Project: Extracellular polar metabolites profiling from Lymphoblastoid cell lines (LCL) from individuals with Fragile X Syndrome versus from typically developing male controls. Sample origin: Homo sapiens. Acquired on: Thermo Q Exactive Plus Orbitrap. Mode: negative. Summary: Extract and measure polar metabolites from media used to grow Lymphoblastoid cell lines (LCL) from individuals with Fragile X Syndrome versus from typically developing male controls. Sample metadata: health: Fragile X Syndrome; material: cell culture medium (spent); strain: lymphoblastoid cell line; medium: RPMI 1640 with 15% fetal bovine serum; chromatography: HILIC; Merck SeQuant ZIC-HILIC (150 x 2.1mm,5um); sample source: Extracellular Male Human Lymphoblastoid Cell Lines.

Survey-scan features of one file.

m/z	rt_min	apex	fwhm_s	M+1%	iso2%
146.071	8.68	1.5e5	20	-	-
133.040	8.68	1.4e5	24	-	-
200.056	8.68	1.3e5	20	-	-
152.046	8.68	1.3e5	7	-	-
237.089	8.68	1.3e5	4	-	-
213.089	8.68	1.3e5	24	-	-
201.077	8.68	1.2e5	10	-	-
145.988	8.68	1.2e5	7	-	-
135.055	8.68	1.1e5	36	-	-
183.067	8.68	1.1e5	7	-	-
119.060	8.68	1.1e5	23	-	-
339.988	8.68	1.1e5	9	-	-
239.105	8.68	1.1e5	4	-	-
156.056	8.68	1.1e5	7	-	-
200.093	8.68	1.0e5	7	-	-
203.093	8.68	8.9e4	7	-	-
158.071	8.68	8.9e4	9	-	-
173.056	8.68	8.9e4	20	-	-
204.088	8.68	8.6e4	7	-	-
151.050	8.68	8.3e4	13	-	-
241.084	8.68	8.1e4	9	-	-
96.055	8.68	8.1e4	26	-	-
229.084	8.68	7.9e4	7	-	-
213.078	8.68	7.7e4	16	-	-
224.094	8.68	7.5e4	3	-	-
264.100	8.68	5.7e4	4	-	-
186.025	8.68	5.7e4	7	-	-
137.046	8.68	5.4e4	11	-	-
269.116	8.68	5.0e4	4	-	-
295.998	8.68	4.9e4	10	-	-
541.036	8.68	4.9e4	14	-	-
282.111	8.68	4.6e4	4	-	-
238.073	8.68	4.4e4	4	-	-
231.100	8.68	4.2e4	4	-	-
359.045	8.70	2.5e5	17	12	-
139.980	8.70	2.3e5	14	-	-
191.019	8.70	2.2e5	19	-	-
108.019	8.70	1.9e5	27	-	-
488.162	8.70	1.9e5	11	17	-
337.051	8.70	1.2e5	16	20	8
382.101	8.70	1.2e5	7	-	-
170.996	8.70	1.1e5	22	-	-
134.071	8.70	9.6e4	14	-	-
161.082	8.70	9.6e4	6	-	-
166.959	8.70	8.1e4	11	-	-
191.056	8.70	8.0e4	13	-	-
371.998	8.70	8.0e4	15	-	-
528.081	8.70	7.6e4	15	-	-
191.093	8.70	7.3e4	9	-	-
174.078	8.70	7.1e4	23	-	-
221.971	8.70	7.0e4	7	-	-
110.071	8.70	5.6e4	23	-	-
331.055	8.70	5.4e4	14	-	-
327.997	8.70	5.3e4	13	-	-
349.019	8.71	3.3e5	12	-	-
353.037	8.71	4.5e4	16	-	-
215.960	8.73	3.0e5	16	-	-
371.001	8.73	2.3e5	14	-	-
202.980	8.73	1.8e5	13	-	-
267.012	8.73	1.6e5	10	-	-
128.039	8.73	1.3e5	13	-	-
866.356	8.73	1.2e5	14	77	-
350.016	8.73	9.5e4	13	-	-
89.034	8.73	9.3e4	7	-	-
540.037	8.73	9.0e4	13	-	-
372.996	8.73	8.5e4	13	-	-
338.067	8.73	7.1e4	15	-	-
97.057	8.73	6.2e4	10	-	-
220.974	8.73	4.9e4	12	-	-
245.984	8.73	4.0e4	10	-	-
351.014	8.73	1.3e5	11	11	10
147.042	8.75	3.8e5	13	-	-
181.975	8.75	3.1e5	14	-	-
247.969	8.75	1.8e5	14	-	-
219.976	8.75	1.0e5	14	-	-
78.965	8.75	9.8e4	74	-	-
178.061	8.75	9.4e4	13	-	-
315.069	8.75	8.4e4	13	26	48
199.986	8.75	6.9e4	16	-	-
254.067	8.75	5.2e4	32	10	-
266.005	8.75	4.6e4	14	-	-
432.673	8.75	4.4e4	9	-	-
243.977	8.76	2.8e5	13	-	-
214.048	8.78	4.0e5	11	-	-
297.022	8.78	2.7e5	10	10	-
186.040	8.78	1.1e5	11	-	-
866.857	8.78	1.0e5	11	-	-
72.008	8.78	9.8e4	24	-	-
323.948	8.78	9.7e4	11	21	-
129.031	8.78	9.4e4	7	-	-
169.097	8.78	6.5e4	52	-	-
357.035	8.78	5.9e4	17	-	-
225.966	8.78	5.6e4	9	-	-
274.881	8.78	5.1e4	43	-	-
331.046	8.78	4.8e4	14	-	-
313.974	8.78	4.5e4	11	-	-
99.924	8.80	4.0e5	24	-	-
175.046	8.80	3.3e5	14	-	-
146.059	8.80	9.2e4	6	-	-
267.072	8.80	9.2e4	13	-	-
